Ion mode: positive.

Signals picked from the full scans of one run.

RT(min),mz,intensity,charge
16.46,422.372,7.9e1,-
16.46,541.441,6.6e1,-
16.46,412.386,5.5e1,-
16.46,365.290,5.1e1,-
16.46,607.571,1.1e2,-
16.46,450.397,9.9e1,-
16.46,493.442,9.0e1,-
16.46,475.391,8.9e1,-
16.46,853.572,8.0e1,-
16.46,476.411,8.0e1,-
16.46,846.657,6.5e1,-
16.46,638.653,6.2e1,-
16.46,460.378,5.4e1,-
16.46,554.458,5.3e1,-
16.46,583.602,4.9e1,-
16.47,584.488,1.0e2,-
16.47,656.562,9.4e1,-
16.47,686.542,8.3e1,-
16.47,544.474,7.9e1,-
16.47,539.528,7.8e1,-
16.48,746.573,1.2e2,-
16.48,581.573,9.4e1,-
16.48,513.426,9.3e1,-
16.48,480.447,8.6e1,-
16.48,730.472,7.3e1,-
16.48,382.340,4.3e1,-
16.48,215.128,4.2e1,-
16.49,608.602,1.1e2,-
16.49,423.355,1.0e2,-
16.49,547.490,9.1e1,-
16.49,598.514,8.9e1,-
16.49,490.424,7.9e1,-
16.49,809.547,6.3e1,-
16.49,384.359,4.5e1,-
16.49,658.633,4.4e1,-
16.49,661.642,4.2e1,-
16.49,513.523,3.2e1,-
16.50,465.404,1.0e2,-
16.50,377.305,6.9e1,-
16.50,407.341,6.0e1,-
16.50,674.504,5.3e1,-
16.50,555.575,4.1e1,-
16.51,543.446,1.0e2,-
16.51,451.394,9.5e1,-
16.51,646.624,7.8e1,-
16.51,747.571,7.4e1,-
16.51,765.519,7.3e1,-
16.51,497.478,5.9e1,-
16.51,696.624,5.3e1,-
16.51,542.433,1.2e2,-
16.51,466.416,1.1e2,-
16.51,616.469,8.9e1,-
16.51,492.446,8.1e1,-
16.51,397.343,7.6e1,-
16.51,512.519,6.8e1,-
16.51,716.572,6.7e1,-
16.51,217.104,6.6e1,-
16.51,751.541,6.6e1,-
16.51,395.345,4.6e1,-
16.51,142.101,3.5e1,-
16.52,496.463,1.2e2,-
16.52,450.400,9.0e1,-
16.52,463.393,8.9e1,-
16.52,574.529,8.5e1,-
16.52,795.575,5.6e1,-
16.52,678.674,5.1e1,-
16.52,470.463,3.6e1,-
16.53,586.495,1.2e2,-
16.53,587.497,1.1e2,-
16.53,588.541,1.1e2,-
16.53,568.577,1.1e2,-
16.53,601.503,1.1e2,-
16.53,335.283,1.0e2,-
16.53,758.603,8.2e1,1
16.53,399.317,7.9e1,-
16.53,490.432,7.6e1,-
16.53,553.540,7.6e1,-
16.53,464.421,7.5e1,-
16.53,644.499,7.5e1,-
16.53,750.554,7.5e1,-
16.53,462.397,7.5e1,-
16.53,664.650,7.2e1,-
16.53,541.448,7.0e1,-
16.53,426.396,6.1e1,-
16.53,652.670,4.9e1,-
16.53,688.685,4.9e1,-
16.53,369.314,4.2e1,-
16.53,417.313,4.1e1,-
16.53,431.337,4.1e1,-
16.53,535.403,3.8e1,-
16.53,413.388,3.6e1,-
16.54,714.590,1.2e2,-
16.54,521.465,9.3e1,-
16.54,494.450,8.7e1,-
16.54,660.500,8.3e1,-
16.54,519.463,8.2e1,-
16.54,669.558,5.2e1,-
16.54,638.670,4.7e1,-
16.54,349.288,4.2e1,-
16.54,766.528,4.0e1,-
